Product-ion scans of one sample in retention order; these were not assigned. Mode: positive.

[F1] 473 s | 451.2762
mz,intensity
89.063,77
205.166,52
239.156,62
395.213,124
435.323,61
449.308,58
451.276,999

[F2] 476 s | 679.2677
mz,intensity
337.113,474
338.115,79
365.144,999
366.147,208
367.152,27
677.496,848

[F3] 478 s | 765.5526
mz,intensity
133.088,11
337.112,38
338.116,14
365.146,9
449.313,209
450.315,55
451.276,86
452.277,24
762.496,16
763.520,21
765.551,999

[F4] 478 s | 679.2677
mz,intensity
337.111,476
338.115,111
365.144,999
366.147,229
367.156,33
677.496,592

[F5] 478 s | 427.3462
mz,intensity
149.063,38
183.119,38
239.185,35
243.179,33
381.325,264
382.332,77
427.348,999

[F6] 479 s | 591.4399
mz,intensity
393.364,26
411.371,999
412.376,308
413.378,42
429.377,44
589.339,21
589.442,784

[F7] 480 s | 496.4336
mz,intensity
133.090,146
283.185,100
383.135,190
439.203,415
493.340,999
494.348,429
494.576,306

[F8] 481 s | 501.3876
mz,intensity
165.092,7
433.201,11
499.327,9
499.368,20
501.387,999

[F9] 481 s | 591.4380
mz,intensity
411.371,364
412.374,131
429.381,21
589.442,999

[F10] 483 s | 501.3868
mz,intensity
499.359,37
501.387,999

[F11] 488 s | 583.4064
mz,intensity
89.061,24
105.035,21
117.094,21
133.086,22
189.118,18
267.162,16
337.117,16
483.371,29
580.392,37
581.296,24
581.404,32
583.404,999

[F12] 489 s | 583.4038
mz,intensity
97.104,19
133.089,22
175.131,24
267.161,21
337.109,19
447.303,25
483.372,36
580.399,23
583.403,999

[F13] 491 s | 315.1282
mz,intensity
105.036,243
106.040,30
149.062,999
150.066,123

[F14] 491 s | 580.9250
mz,intensity
152.997,80
162.983,83
180.993,577
191.009,45
216.993,56
219.011,109
234.973,46
235.005,325
236.007,66
237.056,79
244.988,299
263.000,999
264.005,142
267.163,64
275.074,46
281.005,69
319.065,240
337.116,66
375.128,77
393.137,132
449.199,84
579.361,64

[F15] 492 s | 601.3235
mz,intensity
177.033,25
179.071,107
197.081,16
259.039,135
315.104,327
316.105,40
365.141,16
415.124,19
443.190,31
445.201,15
471.184,101
472.188,18
489.193,13
499.252,102
500.254,30
501.263,46
527.250,161
528.251,39
545.260,162
546.262,41
599.432,19
601.324,999

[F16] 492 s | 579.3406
mz,intensity
152.998,54
162.984,66
180.993,456
181.997,36
191.014,32
199.003,80
216.994,52
219.009,73
235.004,335
236.008,37
237.058,81
244.990,190
263.000,999
264.002,89
281.012,36
291.067,35
293.120,38
319.065,155
337.074,37
375.130,68
393.140,61
449.201,63

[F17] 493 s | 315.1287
mz,intensity
105.036,410
106.039,29
149.063,999
150.067,111

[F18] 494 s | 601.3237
mz,intensity
177.031,36
179.071,126
180.076,14
197.083,17
215.047,14
259.040,146
260.044,15
315.103,402
316.108,58
443.191,45
445.205,21
471.186,97
472.189,23
499.254,131
500.261,29
501.270,54
502.275,16
527.249,155
528.253,44
545.259,163
546.265,50
601.323,999

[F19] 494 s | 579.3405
mz,intensity
152.998,70
162.982,63
180.993,430
181.994,23
191.014,34
199.004,86
216.993,76
219.009,84
235.004,317
237.056,101
244.989,191
263.000,999
264.003,83
275.075,22
281.012,42
291.071,44
293.119,33
319.064,149
337.076,35
375.127,43
393.139,44
449.203,75

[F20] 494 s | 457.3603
mz,intensity
105.036,19
127.042,31
133.106,22
149.061,41
153.020,28
199.027,106
438.362,20
455.344,37
457.360,999

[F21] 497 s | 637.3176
mz,intensity
147.119,59
189.169,20
239.052,53
325.206,85
337.030,284
337.113,63
338.036,31
393.094,352
394.095,60
469.127,59
525.131,24
525.191,302
526.195,106
581.254,999
582.257,314
583.259,51
637.317,334

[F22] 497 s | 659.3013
mz,intensity
136.064,72
337.115,50
657.361,53
657.464,415
659.301,999

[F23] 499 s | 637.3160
mz,intensity
147.116,66
325.207,296
326.197,48
337.030,309
337.111,333
338.030,47
338.101,53
365.145,50
393.091,247
394.100,50
469.134,77
470.121,47
525.193,257
526.193,109
581.255,999
582.263,331
634.453,51
635.422,123
635.491,61
637.319,398

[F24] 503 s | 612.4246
mz,intensity
117.094,21
175.140,16
259.039,24
269.141,16
315.102,32
317.177,15
389.177,20
389.266,16
609.355,27
609.424,51
609.865,23
610.355,23
612.425,999

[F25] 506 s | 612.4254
mz,intensity
175.142,21
267.161,23
317.179,28
389.258,22
609.345,32
609.416,64
612.423,999

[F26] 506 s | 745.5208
mz,intensity
309.287,14
337.109,21
365.145,15
743.441,15
743.503,26
745.519,999

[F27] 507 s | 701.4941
mz,intensity
311.293,13
365.147,17
699.407,14
699.465,12
701.493,999

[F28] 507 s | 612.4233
mz,intensity
317.175,44
609.311,44
609.347,53
609.413,57
610.355,55
612.426,999

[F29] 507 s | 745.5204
mz,intensity
337.112,29
365.139,55
743.500,64
745.521,999

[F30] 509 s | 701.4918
mz,intensity
337.111,36
365.145,42
699.413,31
699.484,43
701.492,999

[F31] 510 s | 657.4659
mz,intensity
227.124,33
337.109,66
338.110,59
655.402,43
657.465,999

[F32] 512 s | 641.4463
mz,intensity
325.205,168
326.209,28
337.107,136
365.140,20
639.396,36
641.445,999

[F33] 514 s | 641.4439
mz,intensity
233.179,13
325.205,88
326.207,18
337.112,65
447.302,12
563.388,14
638.414,18
638.937,24
639.459,18
641.445,999

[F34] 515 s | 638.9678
mz,intensity
157.102,239
175.131,187
325.204,999
326.207,216
337.111,833
389.256,187
636.413,194
637.452,181

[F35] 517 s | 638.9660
mz,intensity
157.103,141
175.141,179
313.210,137
325.203,999
326.213,188
337.113,520
505.348,163

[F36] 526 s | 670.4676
mz,intensity
117.093,23
325.201,44
365.137,30
447.301,14
667.402,31
667.524,28
668.407,16
668.462,15
668.521,15
670.464,999

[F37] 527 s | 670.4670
mz,intensity
117.093,16
175.139,9
186.125,8
313.208,9
325.206,14
365.139,12
389.259,11
447.301,9
505.335,10
667.418,18
667.520,18
668.426,13
668.534,10
670.466,999

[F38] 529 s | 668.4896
mz,intensity
117.092,443
313.201,485
325.203,485
331.217,460
337.108,330
365.142,999
389.261,456
447.301,489
563.380,497
621.433,322
665.494,527

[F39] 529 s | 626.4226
mz,intensity
456.997,20
477.998,31
478.998,32
540.007,27
541.015,104
559.030,33
622.039,37
623.042,999
623.382,26
624.044,294
626.420,219

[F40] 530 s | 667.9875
mz,intensity
117.092,401
325.207,397
337.116,361
365.134,698
447.298,369
505.351,529
563.383,718
621.440,309
664.480,999
665.488,493
666.442,305

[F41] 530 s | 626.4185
mz,intensity
393.978,28
479.001,26
541.013,81
542.018,27
559.030,32
622.043,40
623.041,999
623.388,38
624.044,248
626.420,97

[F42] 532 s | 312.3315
mz,intensity
88.075,66
105.036,228
149.062,586
310.312,46
312.332,999

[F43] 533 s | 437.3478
mz,intensity
107.090,10
133.102,12
135.118,15
137.136,14
145.103,11
149.132,17
163.149,13
173.134,10
177.167,10
187.152,17
213.131,11
215.187,10
233.199,11
235.174,10
281.194,13
287.238,17
419.335,22
420.348,16
423.372,27
435.337,11
437.347,999

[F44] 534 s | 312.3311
mz,intensity
88.077,92
105.036,304
116.976,78
118.969,105
135.082,105
139.990,45
149.062,999
150.065,68
312.330,662

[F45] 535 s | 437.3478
mz,intensity
95.088,44
109.105,25
111.083,23
121.104,36
133.105,28
135.080,24
135.122,43
149.099,71
149.130,30
161.132,33
177.161,27
189.162,55
191.185,39
217.167,23
233.192,79
235.172,56
247.202,23
287.243,144
402.336,24
419.341,50
423.363,52
437.347,999

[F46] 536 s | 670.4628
mz,intensity
197.012,63
215.025,42
325.202,66
365.143,37
667.420,102
667.521,51
667.965,39
668.492,42
670.461,999

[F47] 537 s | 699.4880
mz,intensity
117.095,22
175.136,27
337.114,16
447.299,19
505.333,16
697.472,20
699.485,999

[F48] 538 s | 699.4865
mz,intensity
99.082,10
115.077,13
117.092,16
157.124,10
175.134,17
233.175,10
273.191,10
337.111,15
355.286,9
505.343,10
563.386,15
621.431,10
696.453,9
697.470,18
699.486,999

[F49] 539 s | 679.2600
mz,intensity
87.047,35
108.088,42
117.091,90
137.107,26
157.126,24
175.133,43
233.175,20
337.109,529
338.113,109
365.141,999
366.145,258
367.144,38
677.414,27

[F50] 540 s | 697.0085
mz,intensity
117.092,446
157.108,486
175.136,729
186.127,765
233.179,441
244.166,522
313.206,410
331.221,526
389.254,585
401.231,356
447.302,999
505.341,536
506.358,373
563.386,526
621.432,693
679.468,481
693.475,671
694.452,360

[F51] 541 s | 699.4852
mz,intensity
99.084,8
117.091,21
157.127,6
175.134,13
233.174,9
337.108,12
371.239,5
389.263,10
447.299,13
505.346,15
563.391,7
621.422,9
622.434,6
679.473,7
696.475,5
697.464,6
699.485,999

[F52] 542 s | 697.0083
mz,intensity
117.093,946
157.105,441
186.127,516
206.141,414
233.178,494
337.108,494
371.252,595
384.333,563
389.253,500
401.356,574
447.302,600
505.340,946
563.385,579
621.422,792
665.607,574
679.467,659
693.456,983
694.465,999
695.432,414

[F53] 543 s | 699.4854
mz,intensity
105.073,11
115.076,14
117.091,12
175.133,15
186.125,9
313.199,11
355.303,23
367.308,17
384.331,318
385.337,79
386.332,12
389.257,15
401.359,170
402.361,40
447.297,15
505.330,11
621.425,20
665.609,130
666.610,23
667.619,11
679.463,10
699.484,999

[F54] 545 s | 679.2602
mz,intensity
108.088,28
115.076,34
117.093,57
137.108,23
175.135,34
337.109,484
338.112,119
365.140,999
366.143,246
367.151,23
645.643,38
677.455,68

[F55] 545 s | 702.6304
mz,intensity
117.095,48
131.090,27
175.133,39
337.109,29
355.300,36
365.142,159
384.273,20
384.332,499
385.336,142
386.343,20
401.358,245
402.361,53
665.605,164
666.610,64
667.610,25
698.484,23
698.979,207
699.485,999
699.988,765
700.488,300
700.991,90

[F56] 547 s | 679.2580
mz,intensity
108.087,29
115.076,26
175.134,24
337.109,422
338.114,86
364.365,49
365.141,999
366.144,228
367.150,25
381.388,165
382.393,56
645.637,170
646.642,53
677.458,31

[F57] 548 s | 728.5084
mz,intensity
117.091,27
233.184,28
337.109,32
447.295,29
563.373,33
679.469,25
724.463,23
724.966,24
725.500,484
725.617,52
725.838,602
725.988,33
726.173,355
726.508,138
726.841,93
728.507,999

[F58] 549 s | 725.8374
mz,intensity
117.092,54
175.140,46
186.124,57
447.293,51
496.344,61
563.381,53
655.363,43
723.398,96
723.467,46
723.611,210
725.841,999

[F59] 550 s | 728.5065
mz,intensity
117.094,9
157.105,22
175.134,12
313.194,10
331.206,9
337.111,11
371.245,9
389.253,9
447.294,15
505.342,14
563.387,16
724.972,15
725.503,171
725.625,9
725.764,9
725.838,232
726.171,155
726.506,64
726.840,35
728.506,999

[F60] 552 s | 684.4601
mz,intensity
337.106,83
338.109,97
339.114,90
364.366,39
365.141,107
365.377,37
366.143,103
367.147,142
369.082,35
381.386,284
382.387,45
645.642,199
646.641,141
647.649,33
661.457,67
680.952,38
681.441,44
684.462,999

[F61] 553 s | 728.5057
mz,intensity
117.093,16
157.105,6
186.126,10
233.178,7
313.199,6
331.210,6
337.115,10
389.253,13
447.305,15
503.324,6
505.344,15
563.380,8
621.425,12
679.467,10
724.983,10
725.427,8
725.508,107
725.841,123
726.172,86
726.506,50
726.837,13
728.506,999

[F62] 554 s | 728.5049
mz,intensity
115.076,6
117.093,13
175.135,10
233.174,9
331.216,6
337.107,42
338.113,8
389.260,8
447.294,11
505.340,8
506.349,9
563.388,10
621.416,12
622.439,7
679.470,8
724.983,6
725.504,107
725.839,155
726.174,102
726.512,43
726.840,16
728.506,999

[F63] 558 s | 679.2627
mz,intensity
337.109,502
338.112,85
365.141,999
366.143,186
367.144,26
381.393,32
645.636,20
677.423,22

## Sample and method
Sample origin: Homo sapiens
MS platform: maXis
Preparation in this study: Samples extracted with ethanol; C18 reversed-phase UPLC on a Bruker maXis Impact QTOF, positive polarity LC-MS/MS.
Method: C18 RP-UPLC maXis Impact positive mode
Material: skin swab
Clinical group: healthy late preterm infant
